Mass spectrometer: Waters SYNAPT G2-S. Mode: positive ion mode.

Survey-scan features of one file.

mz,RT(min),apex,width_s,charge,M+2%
140.951,9.85,4.3e2,28,-,-
551.433,9.85,3.7e2,16,-,-
637.466,9.85,3.4e2,13,-,-
617.425,9.87,2.3e3,6,1,-
729.924,9.87,2.2e3,6,2,-
173.132,9.87,2.1e3,5,-,-
740.390,9.87,1.9e3,6,2,-
737.913,9.87,1.8e3,6,2,-
751.938,9.87,1.8e3,5,2,-
371.276,9.87,1.7e3,6,-,-
321.240,9.87,1.7e3,18,-,-
759.926,9.87,1.4e3,5,2,-
265.252,9.87,1.3e3,18,-,-
343.223,9.87,1.3e3,6,-,-
732.402,9.87,1.2e3,5,2,-
762.402,9.87,1.2e3,7,2,-
749.459,9.87,1.2e3,5,2,-
281.247,9.87,1.2e3,8,-,-
754.416,9.87,9.7e2,5,2,-
205.195,9.87,9.5e2,9,-,-
658.393,9.87,8.1e2,12,-,-
770.390,9.87,6.4e2,5,-,-
149.133,9.87,5.9e2,51,-,-
396.204,9.87,5.8e2,9,-,-
723.466,9.87,5.2e2,12,-,-
387.250,9.87,4.9e2,19,-,-
382.254,9.87,3.8e2,19,-,-
707.912,9.89,2.6e3,5,2,-
705.435,9.89,2.0e3,6,2,-
715.900,9.89,2.0e3,6,2,-
718.377,9.89,1.8e3,6,2,-
574.428,9.89,1.4e3,4,-,-
672.374,9.89,1.3e3,6,2,-
710.389,9.89,1.3e3,6,2,-
225.221,9.89,9.0e2,5,-,-
748.377,9.89,8.0e2,6,-,-
697.431,9.89,5.6e2,17,-,-
125.965,9.89,5.4e2,50,-,-
133.086,9.89,4.7e2,8,-,-
253.252,9.89,4.5e2,16,-,-
